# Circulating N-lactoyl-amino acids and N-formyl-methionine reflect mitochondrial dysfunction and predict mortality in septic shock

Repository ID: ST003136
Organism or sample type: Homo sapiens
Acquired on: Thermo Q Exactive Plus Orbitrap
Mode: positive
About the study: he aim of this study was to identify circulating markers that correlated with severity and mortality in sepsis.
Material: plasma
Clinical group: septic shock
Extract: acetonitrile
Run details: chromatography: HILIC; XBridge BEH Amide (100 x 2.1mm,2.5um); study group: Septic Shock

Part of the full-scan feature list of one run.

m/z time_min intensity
74.060 1.40 1.0e6
97.076 1.40 8.9e5
125.071 1.40 4.0e5
97.040 1.40 3.2e5
111.055 1.40 3.0e5
114.066 1.40 2.1e5
255.232 1.40 1.5e5
72.081 1.43 4.5e5
199.169 1.43 2.0e5
146.980 1.45 1.2e6
239.164 1.45 9.0e5
413.305 1.45 7.8e5
235.181 1.45 6.8e5
362.117 1.45 6.6e5
692.292 1.45 6.2e5
302.139 1.45 4.0e5
263.237 1.45 2.9e5
237.149 1.45 2.4e5
279.159 1.45 2.1e5
287.139 1.45 2.1e5
331.129 1.45 1.9e5
112.076 1.45 1.8e5
207.159 1.46 1.1e6
279.232 1.46 9.8e5
172.133 1.46 9.2e5
281.248 1.46 8.6e5
295.227 1.46 5.3e5
185.115 1.46 5.0e5
299.258 1.46 5.0e5
297.242 1.46 4.8e5
647.234 1.46 4.6e5
271.227 1.46 4.2e5
312.253 1.46 3.8e5
340.285 1.46 3.3e5
324.181 1.46 3.1e5
142.123 1.46 3.1e5
443.279 1.46 2.9e5
209.154 1.46 2.9e5
642.153 1.46 2.9e5
429.300 1.46 2.9e5
253.216 1.46 2.9e5
356.124 1.46 2.8e5
155.107 1.46 2.6e5
330.127 1.46 2.5e5
643.323 1.46 2.4e5
130.086 1.46 2.4e5
169.122 1.46 2.4e5
223.169 1.46 2.2e5
277.216 1.46 2.1e5
314.269 1.46 1.9e5
228.196 1.46 1.8e5
338.269 1.46 1.6e5
255.113 1.46 1.6e5
128.107 1.46 1.5e5
313.155 1.46 1.4e5
311.222 1.46 9.0e4
338.217 1.48 1.1e6
321.191 1.48 1.1e6
227.164 1.48 6.1e5
366.249 1.48 5.7e5
261.112 1.48 4.8e5
148.000 1.48 4.8e5
325.248 1.48 4.6e5
830.568 1.48 4.0e5
816.589 1.48 3.3e5
858.600 1.48 3.0e5
131.107 1.48 3.0e5
317.113 1.48 2.9e5
357.167 1.48 2.7e5
343.173 1.48 2.6e5
296.149 1.48 2.2e5
595.492 1.48 2.2e5
577.482 1.48 2.2e5
251.185 1.48 2.2e5
262.038 1.48 2.0e5
597.271 1.48 1.9e5
612.519 1.48 1.9e5
639.292 1.48 1.8e5
379.149 1.48 1.2e5
80.049 1.50 1.1e6
126.128 1.50 1.1e6
790.574 1.50 9.5e5
429.180 1.50 9.4e5
88.288 1.50 7.8e5
89.841 1.50 7.7e5
447.169 1.50 7.5e5
466.298 1.50 6.1e5
363.216 1.50 6.0e5
174.149 1.50 5.9e5
501.335 1.50 5.6e5
848.653 1.50 5.2e5
84.506 1.50 5.2e5
211.144 1.50 5.0e5
205.097 1.50 4.3e5
804.551 1.50 4.0e5
85.173 1.50 4.0e5
484.309 1.50 4.0e5
850.667 1.50 3.7e5
153.127 1.50 3.6e5
764.558 1.50 3.2e5
449.166 1.50 2.9e5
846.636 1.50 2.8e5
239.175 1.50 2.6e5
860.616 1.50 2.3e5
98.984 1.50 2.2e5
378.112 1.50 2.1e5
166.144 1.50 2.1e5
463.142 1.50 2.1e5
874.666 1.50 1.9e5
341.212 1.50 1.6e5
92.731 1.50 1.6e5
90.065 1.52 1.1e6
84.619 1.52 8.8e5
780.589 1.52 7.4e5
82.052 1.52 6.0e5
90.176 1.52 5.8e5
81.393 1.52 5.2e5
85.397 1.52 5.0e5
796.583 1.52 4.6e5
89.952 1.52 4.2e5
750.543 1.52 4.0e5
88.399 1.52 3.9e5
769.556 1.52 3.7e5
876.683 1.52 3.0e5
862.631 1.52 2.9e5
86.096 1.52 2.0e5
754.572 1.52 1.8e5
245.128 1.52 1.5e5
423.172 1.52 1.5e5
86.726 1.52 1.4e5
90.289 1.52 1.4e5
92.955 1.52 1.4e5
778.575 1.52 1.3e5
87.510 1.54 9.6e5
87.286 1.54 9.2e5
98.984 1.54 7.1e5
110.060 1.54 6.6e5
798.596 1.54 4.0e5
754.538 1.54 3.6e5
770.566 1.54 3.4e5
184.068 1.54 2.9e5
724.527 1.54 2.8e5
81.045 1.54 2.7e5
663.229 1.54 2.7e5
725.529 1.54 2.2e5
752.558 1.54 2.2e5
800.614 1.54 2.1e5
740.523 1.54 1.9e5
769.888 1.54 1.9e5
251.060 1.54 1.8e5
842.635 1.54 1.8e5
189.640 1.54 1.8e5
744.553 1.56 9.3e5
704.522 1.56 7.3e5
135.102 1.56 6.4e5
816.621 1.56 3.9e5
84.731 1.56 3.3e5
818.638 1.56 2.9e5
559.377 1.56 2.3e5
364.130 1.56 2.2e5
162.999 1.56 2.2e5
286.238 1.56 1.7e5
844.653 1.56 1.4e5
87.622 1.56 1.3e5
547.218 1.58 7.5e5
81.617 1.58 5.0e5
196.085 1.58 4.5e5
720.552 1.58 3.8e5
878.697 1.58 2.6e5
87.396 1.58 2.1e5
81.728 1.58 2.0e5
692.559 1.58 1.6e5
466.299 1.60 1.1e6
581.292 1.60 9.7e5
615.245 1.60 7.0e5
431.204 1.60 6.5e5
521.420 1.60 6.3e5
256.300 1.60 5.6e5
450.358 1.60 5.6e5
453.186 1.60 5.6e5
397.310 1.60 5.0e5
239.164 1.60 5.0e5
237.149 1.60 4.9e5
774.563 1.60 4.3e5
776.579 1.60 4.1e5
125.000 1.60 4.1e5
647.234 1.60 3.8e5
344.243 1.60 3.6e5
550.340 1.60 3.6e5
415.320 1.60 3.4e5
631.239 1.60 3.1e5
86.096 1.60 2.6e5
223.169 1.60 2.2e5
251.200 1.60 2.1e5
143.107 1.60 2.0e5
221.153 1.60 1.9e5
211.169 1.60 1.8e5
185.117 1.60 1.8e5
556.457 1.60 1.8e5
519.404 1.60 1.8e5
